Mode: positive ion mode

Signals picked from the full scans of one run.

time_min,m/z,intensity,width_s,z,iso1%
3.10,698.709,2.7e3,3,-,-
3.10,218.974,2.5e3,3,-,-
3.10,853.119,2.1e3,2,-,-
3.10,852.863,2.1e3,2,2,78
3.11,697.907,6.8e3,2,1,23
3.11,674.702,5.9e3,3,1,69
3.11,282.907,4.1e3,2,-,-
3.11,871.882,3.7e3,2,-,-
3.11,697.707,3.2e3,2,-,-
3.11,145.002,2.6e3,8,-,-
3.11,73.532,2.5e3,92,-,-
3.11,271.151,2.0e3,3,-,-
3.11,219.896,2.5e3,5,-,-
3.12,168.023,2.9e3,119,-,-
3.12,726.335,2.7e3,2,2,79
3.13,258.130,2.3e3,11,-,-
3.14,696.433,2.9e3,2,-,-
3.14,657.945,2.4e3,5,-,-
3.15,229.139,1.5e4,6,1,12
3.15,199.188,4.0e3,65,-,-
3.15,274.968,3.4e3,5,-,-
3.15,272.936,1.0e4,7,-,-
3.15,357.214,2.9e3,2,2,34
3.15,291.111,2.1e3,6,-,-
3.15,962.710,1.9e3,3,-,-
3.16,713.420,5.3e3,2,1,42
3.16,223.115,1.9e3,3,-,-
3.16,260.185,7.9e3,3,-,-
3.16,217.107,7.4e3,3,-,-
3.16,173.080,3.5e3,3,-,-
3.17,301.070,2.5e3,2,-,-
3.17,460.254,2.4e3,2,-,-
3.17,277.069,2.3e3,3,-,-
3.19,219.899,2.7e3,6,-,-
3.19,239.966,1.2e4,93,-,-
3.19,740.462,2.1e3,2,-,-
3.20,272.936,1.1e4,3,-,-
3.20,188.069,3.0e3,4,-,-
3.22,272.933,1.1e4,8,-,-
3.22,271.114,9.5e3,3,-,-
3.22,245.914,2.4e3,3,-,-
3.23,82.014,3.8e3,121,-,-
3.23,218.974,2.7e3,12,-,-
3.23,241.999,2.6e3,4,-,-
3.23,177.949,2.4e3,3,-,-
3.24,257.979,9.2e3,18,-,-
3.24,229.942,1.9e3,3,-,-
3.24,219.896,2.6e3,3,-,-
3.25,272.933,1.0e4,11,-,-
3.25,173.929,2.7e3,52,-,-
3.25,267.156,2.1e3,3,-,-
3.26,957.142,4.9e3,3,-,-
3.26,957.285,4.8e3,3,-,-
3.26,957.426,3.9e3,3,-,-
3.26,301.075,2.7e3,19,-,-
3.26,56.966,2.4e3,112,-,-
3.26,696.358,2.1e3,2,-,-
3.26,258.979,1.9e3,21,-,-
3.26,695.758,4.0e3,3,-,-
3.26,956.858,3.4e3,3,-,-
3.26,696.161,3.2e3,2,-,-
3.26,957.568,2.9e3,3,-,-
3.26,580.134,2.5e3,2,-,-
3.26,579.966,2.4e3,3,3,79
3.26,956.712,1.9e3,3,1,85
3.27,695.959,4.1e3,3,-,-
3.27,695.558,2.3e3,2,-,-
3.27,203.063,1.0e4,4,-,-
3.28,259.203,1.4e4,3,1,16
3.28,229.142,2.3e3,3,-,-
3.28,263.928,2.1e3,29,-,-
3.28,983.717,5.1e3,2,-,-
3.28,983.865,5.1e3,3,-,-
3.28,984.006,4.4e3,3,-,-
3.28,984.149,2.7e3,3,-,-
3.29,983.584,4.4e3,3,-,-
3.29,983.436,3.6e3,3,1,37
3.30,256.168,3.0e3,2,-,-
3.30,984.295,2.0e3,3,-,-
3.30,758.426,6.9e3,3,1,42
3.31,299.110,1.5e4,3,-,-
3.31,736.446,9.4e3,2,1,34
3.31,315.077,3.8e3,3,-,-
3.31,578.354,1.9e3,3,-,-
3.33,940.292,7.8e3,5,-,-
3.33,369.146,3.5e3,2,-,-
3.33,850.062,2.7e3,4,-,-
3.33,341.132,2.3e3,2,-,-
3.33,939.848,1.6e4,4,-,-
3.33,939.736,1.2e4,4,3,108
3.33,846.368,1.1e4,4,-,-
3.33,714.814,7.2e3,2,-,-
3.33,247.086,6.5e3,3,-,-
3.33,857.573,6.2e3,3,-,-
3.33,830.591,5.8e3,4,-,-
3.33,766.704,5.7e3,5,-,-
3.33,705.642,5.6e3,3,-,-
3.33,766.854,5.6e3,4,-,-
3.33,952.527,5.0e3,4,-,-
3.33,651.361,4.9e3,3,-,-
3.33,779.882,4.2e3,3,-,-
3.33,659.747,4.1e3,2,-,-
3.33,208.945,3.0e3,3,-,-
3.33,944.289,3.0e3,4,-,-
3.33,713.946,2.9e3,4,-,-
3.33,659.983,2.8e3,3,-,-
3.33,767.007,2.6e3,4,-,-
3.33,850.158,2.4e3,3,-,-
3.33,771.424,2.4e3,2,-,-
3.34,705.474,1.6e4,3,-,-
3.34,779.610,1.0e4,2,-,-
3.34,940.183,9.6e3,5,-,-
3.34,779.793,6.9e3,4,-,-
3.34,830.760,4.3e3,4,-,-
3.34,849.861,4.1e3,4,-,-
3.34,905.918,4.0e3,3,-,-
3.34,772.602,3.9e3,3,-,-
3.34,952.407,3.7e3,4,3,115
3.34,944.065,3.6e3,4,-,-
3.34,940.520,2.9e3,3,-,-
3.34,848.268,2.9e3,2,-,-
3.34,996.509,2.8e3,5,-,-
3.34,952.858,2.7e3,4,-,-
3.34,604.691,2.5e3,2,-,-
3.34,952.292,2.2e3,4,3,207
3.34,708.386,2.1e3,3,-,-
3.34,712.370,1.9e3,3,-,-
3.34,651.132,1.6e4,4,-,-
3.34,857.370,7.5e3,4,-,-
3.34,857.470,6.8e3,3,-,-
3.34,766.778,6.3e3,5,-,-
3.34,769.698,6.1e3,4,-,-
3.34,712.080,4.2e3,5,-,-
3.34,846.570,4.0e3,3,-,-
3.34,712.224,3.5e3,4,-,-
3.34,664.610,3.0e3,3,-,-
3.34,996.404,2.8e3,1,-,-
3.34,996.708,2.0e3,3,-,-
3.35,779.700,9.0e3,4,-,-
3.35,651.287,7.3e3,4,-,-
3.35,939.625,6.7e3,4,3,233
3.35,846.468,6.4e3,4,-,-
3.35,714.893,4.5e3,4,-,-
3.35,906.099,3.5e3,5,-,-
3.35,857.773,2.9e3,4,-,-
3.35,713.836,2.5e3,5,3,97
3.35,944.400,2.4e3,4,-,-
3.35,772.965,2.6e3,2,-,-
3.35,942.399,2.3e3,4,-,-
3.36,750.461,1.2e4,3,1,36
3.36,241.995,2.3e3,3,-,-
3.36,780.550,1.9e3,3,-,-
3.36,279.096,7.3e3,2,-,-
3.36,274.965,3.4e3,12,-,-
3.36,759.561,2.5e3,6,-,-
3.36,693.598,2.0e3,3,-,-
3.37,769.793,2.8e3,3,-,-
3.37,257.138,5.3e3,3,-,-
3.38,241.067,3.8e3,2,-,-
3.38,203.033,2.9e3,4,-,-
3.39,341.132,3.5e3,3,-,-
3.39,830.352,4.3e3,5,-,-
3.39,922.953,2.4e3,2,-,-
3.40,932.943,4.5e3,4,-,-
3.40,922.725,2.5e3,4,-,-
3.41,991.560,2.4e3,3,-,-
3.41,218.974,2.4e3,4,-,-
3.41,258.130,1.9e3,7,-,-
3.42,991.124,4.6e3,4,-,-
3.42,933.176,3.4e3,5,-,-
3.42,922.618,3.0e3,3,-,-
3.42,830.759,2.8e3,2,-,-
3.43,991.375,4.1e3,5,-,-
3.43,229.945,1.9e3,6,-,-
3.43,203.063,1.3e4,3,-,-
3.44,533.341,2.2e3,2,-,-
3.44,758.427,2.2e3,2,-,-
3.44,220.129,1.9e3,2,-,-
3.44,207.123,1.9e3,2,-,-
3.45,188.917,2.6e3,54,-,-
3.46,245.917,2.4e3,18,-,-
3.47,218.977,2.5e3,4,-,-
3.47,555.352,2.6e3,2,2,58
3.47,750.458,2.3e3,3,1,70
3.48,775.715,1.1e4,3,-,-
3.48,835.305,8.9e3,3,-,-
3.48,229.139,6.6e3,4,-,-
3.48,678.752,6.5e3,2,-,-
3.48,986.629,5.4e3,3,-,-
3.48,775.859,4.9e3,3,-,-
3.48,986.816,3.7e3,2,-,-
3.48,778.141,3.2e3,4,-,-
3.48,776.001,2.9e3,5,-,-
3.48,835.152,1.5e4,3,-,-
3.48,904.494,1.2e4,3,-,-
3.48,904.661,7.8e3,3,-,-
3.48,904.826,5.1e3,3,-,-
3.48,835.462,3.4e3,3,-,-
3.48,274.968,2.9e3,1,-,-
3.48,782.564,2.2e3,9,-,-
3.48,838.150,1.9e3,2,-,-
3.49,304.248,1.2e4,2,1,17
3.49,904.993,2.3e3,2,-,-
3.50,577.367,3.0e3,2,2,64
3.50,331.210,1.1e4,4,1,15
3.52,318.876,9.8e3,1,-,-
3.52,231.908,8.6e3,75,-,-
3.52,280.098,7.9e3,3,-,-
3.52,101.950,5.9e3,3,-,-
3.52,81.521,1.2e4,83,-,-
3.52,272.933,1.1e4,4,-,-
3.52,257.979,7.9e3,16,-,-
3.52,98.984,4.8e3,3,-,-
3.52,274.965,3.2e3,2,-,-
3.52,183.078,3.1e3,2,-,-
3.52,169.977,2.4e3,92,-,-
3.52,278.027,1.9e3,9,-,-
3.53,748.445,8.6e3,2,-,-
3.53,827.851,6.3e3,3,-,-
3.53,828.255,4.2e3,2,-,-
3.53,282.903,4.2e3,12,-,-
3.53,599.383,3.4e3,2,2,70
3.53,827.449,2.4e3,2,-,-
3.53,704.584,1.9e3,3,-,-
3.53,690.046,9.2e3,3,-,-
3.53,689.877,6.7e3,3,3,121
3.53,827.650,5.8e3,3,-,-
3.53,690.380,4.8e3,3,-,-
3.53,828.453,3.0e3,4,-,-
3.53,203.034,2.6e3,22,-,-
3.54,828.052,5.3e3,3,-,-
3.54,301.076,2.4e3,25,-,-
3.54,220.023,2.1e3,4,-,-
3.54,229.945,1.9e3,5,-,-
3.54,193.131,2.5e3,2,-,-
3.55,218.977,2.1e3,3,-,-
3.55,621.392,3.6e3,2,2,68
3.55,759.571,3.4e3,11,-,-
3.55,775.712,2.7e3,3,-,-
3.55,241.999,2.2e3,7,-,-
3.56,712.047,6.1e3,3,3,114
3.56,782.571,2.8e3,5,-,-
3.56,648.767,3.1e3,2,2,52
3.57,643.403,4.7e3,2,2,53
3.58,209.203,3.0e3,3,-,-
3.58,176.972,2.4e3,141,-,-
3.59,786.598,2.1e3,6,-,-
3.60,665.418,4.1e3,2,2,70
3.61,220.026,2.0e3,3,-,-
3.62,236.168,6.6e3,4,-,-
3.62,687.429,4.3e3,2,2,82
3.62,217.104,1.1e4,3,-,-
3.62,295.050,6.4e3,2,-,-
3.62,199.130,5.9e3,2,-,-
3.62,249.918,2.5e3,117,-,-
3.62,704.580,2.0e3,10,-,-
3.62,726.561,2.0e3,2,-,-
3.62,105.033,2.0e3,2,-,-
3.62,299.893,2.0e3,18,-,-
3.63,118.065,8.2e3,7,-,-
3.63,274.965,3.0e3,5,-,-
3.63,220.023,2.0e3,4,-,-
3.64,312.150,2.9e3,2,-,-
3.64,478.976,2.4e3,2,-,-
3.64,780.424,2.0e3,1,-,-
3.64,240.965,1.9e3,5,-,-
3.64,709.445,4.3e3,2,2,62
3.65,703.573,3.9e3,22,-,-
3.65,234.206,3.9e3,3,-,-
3.65,371.265,2.5e3,21,-,-
3.66,731.459,4.2e3,3,2,80
3.66,331.204,3.6e3,2,-,-
3.66,144.982,2.8e3,37,-,-
3.66,271.916,2.7e3,23,-,-
3.66,493.650,2.5e3,2,3,92
3.66,218.151,4.5e3,18,-,-
3.67,958.919,5.4e3,3,-,-
3.67,959.116,4.0e3,3,-,-
3.67,753.467,3.5e3,2,-,-
3.68,799.101,7.8e3,3,3,84
3.68,798.934,5.9e3,3,3,132
3.68,958.720,5.5e3,2,-,-
3.68,958.519,3.6e3,3,-,-
3.68,508.325,3.6e3,2,3,65
3.68,959.328,2.7e3,2,-,-
3.68,509.979,2.0e3,1,-,-
3.68,260.166,2.6e3,2,-,-
3.69,272.936,1.1e4,8,-,-
3.69,760.580,6.7e3,11,-,-
3.69,61.008,3.8e3,89,-,-
3.69,775.478,3.1e3,2,2,84
3.69,523.001,3.1e3,2,3,87
3.69,236.073,2.2e3,5,-,-
3.69,274.965,2.7e3,3,-,-
3.69,241.999,2.2e3,8,-,-
3.69,220.026,2.0e3,3,-,-
3.71,725.551,2.0e3,5,-,-
3.71,537.676,3.0e3,2,3,86
3.71,245.914,2.3e3,2,-,-
3.73,552.353,3.9e3,2,3,64
3.73,282.907,3.7e3,3,-,-
3.73,554.003,1.9e3,1,-,-
3.73,783.577,2.5e3,9,-,-
3.74,958.918,2.4e3,2,-,-
3.74,115.962,2.2e3,19,-,-
3.74,877.817,2.0e3,3,-,-
3.75,567.028,2.8e3,2,3,81
3.75,282.903,3.6e3,2,-,-
3.76,581.702,2.4e3,2,3,88
3.76,236.070,2.1e3,3,-,-
3.76,278.027,1.9e3,7,-,-
3.77,264.121,6.3e3,3,-,-
3.77,733.565,2.7e3,3,-,-
3.77,326.085,2.7e3,2,-,-
3.77,204.888,2.3e3,60,-,-
3.77,229.139,2.1e3,8,-,-
3.77,596.378,2.1e3,1,-,-
3.78,780.551,5.2e3,10,-,-
3.78,784.588,3.5e3,3,-,-
3.78,260.925,3.3e3,46,-,-
3.79,236.073,2.1e3,5,-,-
3.79,810.602,2.0e3,5,-,-
3.79,220.023,1.9e3,8,-,-
3.79,103.955,1.9e3,11,-,-
3.79,223.990,1.9e3,12,-,-
3.79,385.146,1.4e4,2,-,-
3.79,236.999,3.7e3,38,-,-
3.79,732.556,3.2e3,8,-,-
3.79,274.965,2.7e3,3,-,-
3.80,845.455,4.8e3,3,2,55
3.80,274.968,3.0e3,7,-,-
3.80,845.284,2.7e3,3,3,154
3.81,398.762,4.6e3,24,-,-
3.82,845.789,3.5e3,3,-,-
3.82,478.327,2.8e3,22,-,-
3.82,218.974,2.0e3,3,-,-
3.82,720.451,4.5e3,3,1,40
3.82,363.216,3.6e3,2,-,-
3.82,732.546,2.7e3,3,-,-
3.82,734.562,2.1e3,2,-,-
3.83,204.174,4.1e3,2,-,-
3.83,742.436,4.0e3,2,-,-
3.83,676.798,2.9e3,2,-,-
3.83,657.824,2.0e3,2,-,-
3.83,247.891,1.9e3,4,-,-
3.83,784.580,4.6e3,6,-,-
3.83,399.263,2.4e3,16,-,-
3.83,245.917,2.1e3,6,-,-
3.84,315.180,4.5e3,4,-,-
3.84,787.609,2.7e3,7,-,-
3.84,748.446,3.1e3,4,-,-
3.85,923.155,2.0e3,3,-,-
3.85,245.914,2.0e3,3,-,-
3.86,950.641,5.3e3,3,-,-
3.86,781.551,4.2e3,7,-,-
3.86,399.768,4.1e3,27,-,-
3.86,882.810,3.2e3,4,-,-
3.86,802.410,2.6e3,3,-,-
3.86,862.690,2.0e3,2,-,-
3.87,558.361,4.5e3,3,-,-
3.87,716.455,4.4e3,3,-,-
3.87,522.340,2.1e3,2,-,-
3.87,282.903,3.1e3,9,-,-
3.87,732.554,2.7e3,3,-,-
3.88,765.533,3.2e3,2,-,-
3.89,274.968,2.2e3,2,-,-
3.90,761.584,5.2e3,15,-,-
3.90,678.240,6.7e3,2,-,-
3.91,834.598,1.2e4,4,-,-
3.91,784.586,4.9e3,10,-,-
3.91,985.884,6.0e3,3,-,-
3.91,834.751,3.9e3,5,-,-
3.91,803.434,2.9e3,2,-,-
3.92,774.986,1.2e4,3,-,-
3.92,678.177,8.5e3,3,-,-
3.92,780.549,8.4e3,14,-,-
3.92,638.227,5.0e3,5,-,-
3.92,787.609,3.0e3,2,-,-
3.92,848.119,3.0e3,4,-,-
3.93,903.894,9.5e3,5,-,-
3.93,834.363,1.2e4,6,-,-
3.93,903.810,9.3e3,5,-,-
3.93,903.980,7.0e3,6,-,-
3.93,986.068,5.1e3,7,-,-
3.93,775.347,4.3e3,2,-,-
3.93,703.592,3.7e3,2,-,-
3.93,721.911,2.7e3,2,-,-
3.94,782.565,1.0e4,17,1,58
3.94,904.065,7.2e3,4,-,-
3.94,638.340,5.9e3,7,-,-
3.94,784.577,5.1e3,4,-,-
3.94,638.461,4.4e3,5,-,-
3.94,774.914,1.2e4,5,-,-
3.95,797.841,3.9e3,2,-,-
3.95,775.055,9.9e3,8,-,-
3.95,781.690,3.8e3,3,-,-
3.95,904.230,3.1e3,4,-,-
3.96,723.657,5.1e3,8,-,-
3.96,894.240,3.2e3,3,-,-
3.96,813.166,3.2e3,2,-,-
